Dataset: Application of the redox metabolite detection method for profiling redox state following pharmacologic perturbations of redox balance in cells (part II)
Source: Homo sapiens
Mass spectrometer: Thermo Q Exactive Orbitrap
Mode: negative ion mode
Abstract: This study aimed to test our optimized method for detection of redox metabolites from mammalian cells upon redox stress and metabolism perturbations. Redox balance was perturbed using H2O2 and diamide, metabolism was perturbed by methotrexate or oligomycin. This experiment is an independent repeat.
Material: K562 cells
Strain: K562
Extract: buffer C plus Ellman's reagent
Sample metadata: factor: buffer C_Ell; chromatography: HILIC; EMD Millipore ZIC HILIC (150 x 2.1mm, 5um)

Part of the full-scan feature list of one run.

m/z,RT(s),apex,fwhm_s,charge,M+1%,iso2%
146.082,401,4.1e5,13,-,-,-
190.010,401,1.9e5,20,-,-,-
169.098,401,1.7e5,106,-,-,-
151.040,401,1.1e5,108,-,-,-
268.044,401,8.1e4,15,-,-,-
317.019,401,7.9e4,10,-,-,-
273.025,401,7.5e4,11,-,-,-
301.042,401,7.4e4,11,-,-,-
394.088,401,6.4e4,10,-,-,-
185.022,401,6.3e4,9,-,-,-
130.008,401,5.7e4,9,-,-,-
324.034,403,1.4e5,16,-,-,-
318.933,404,6.9e5,9,1,9,-
387.822,404,2.2e5,11,-,-,-
155.046,404,1.6e5,13,-,-,-
189.088,404,1.5e5,13,-,-,-
319.079,404,1.4e5,20,-,-,-
158.003,404,1.2e5,15,-,-,-
153.031,404,9.5e4,17,-,-,-
389.820,404,9.2e4,11,-,-,-
249.150,404,8.0e4,97,-,-,-
316.740,404,7.6e4,9,-,-,-
265.044,404,6.7e4,10,-,-,-
300.922,405,8.2e4,9,-,-,-
259.130,406,3.7e5,12,1,18,-
149.046,406,1.4e5,15,-,-,-
144.111,406,8.8e4,102,-,-,-
215.068,406,8.3e4,15,-,-,-
207.051,406,5.6e4,11,-,-,-
112.988,408,4.7e5,9,-,-,-
293.115,408,8.8e4,12,-,-,-
820.576,408,7.9e4,54,-,-,-
172.992,408,6.1e4,9,-,-,-
161.009,410,9.5e5,15,1,5,-
180.034,410,6.8e5,15,1,7,-
128.997,410,4.4e5,121,-,-,-
353.037,410,2.2e5,11,1,11,-
185.112,410,1.3e5,117,-,-,-
334.990,410,1.3e5,16,-,-,-
205.160,410,1.2e5,113,-,-,-
296.476,410,7.7e4,13,-,-,-
116.067,410,5.6e4,9,-,-,-
425.106,411,8.9e4,15,-,-,-
121.030,412,9.5e5,13,-,-,-
593.960,412,1.8e5,18,1,29,11
233.078,412,1.7e5,12,1,17,-
143.046,412,1.6e5,15,-,-,-
354.051,412,1.3e5,9,-,-,-
296.074,412,1.1e5,10,-,-,-
157.026,412,9.6e4,9,-,-,-
349.053,412,7.4e4,7,-,-,-
261.150,412,5.8e4,66,-,-,-
261.062,412,5.7e4,12,-,-,-
372.061,414,1.2e5,12,-,-,-
192.034,415,3.9e5,26,-,-,-
280.069,415,2.4e5,12,-,-,-
170.997,415,1.8e5,15,-,-,-
223.029,415,1.1e5,106,-,-,-
105.046,415,7.0e4,72,-,-,-
155.108,415,6.9e4,82,-,-,-
366.051,416,1.5e5,20,1,23,-
395.001,416,1.3e5,15,1,16,17
122.086,417,5.6e5,13,-,-,-
384.061,417,3.4e5,16,-,-,-
159.066,417,2.3e5,13,-,-,-
116.067,417,1.7e5,9,-,-,-
168.082,417,1.4e5,117,-,-,-
199.000,417,1.4e5,106,-,-,-
134.047,417,1.3e5,102,-,-,-
460.901,417,9.0e4,17,-,-,-
117.069,417,7.9e4,13,-,-,-
130.051,417,7.9e4,102,-,-,-
206.047,417,7.1e4,30,-,-,-
159.030,417,6.2e4,11,-,-,-
171.041,417,5.8e4,15,-,-,-
284.268,417,5.7e4,15,-,-,-
112.988,419,4.8e5,13,-,-,-
304.068,419,2.0e5,14,1,12,-
188.940,419,9.1e4,35,-,-,-
168.050,419,7.8e4,69,-,-,-
384.097,419,7.6e4,33,-,-,-
369.008,419,7.2e4,31,-,-,-
152.023,419,6.4e4,13,-,-,-
242.080,419,6.1e4,8,-,-,-
228.932,419,5.9e4,4,-,-,-
355.053,419,5.8e4,23,-,-,-
156.943,419,5.8e4,20,-,-,-
325.042,420,7.2e4,10,-,-,-
193.024,421,1.6e5,39,-,-,-
458.903,421,1.5e5,18,1,21,-
518.963,421,7.7e4,15,1,12,-
116.077,421,6.8e4,15,-,-,-
85.030,423,8.2e5,15,-,-,-
100.986,423,3.3e5,111,-,-,-
213.002,423,1.6e5,17,-,-,-
177.092,423,1.0e5,115,-,-,-
151.001,423,5.6e4,17,-,-,-
405.029,424,1.4e5,13,1,8,-
115.004,425,3.2e5,20,-,-,-
187.098,425,3.0e5,17,1,14,-
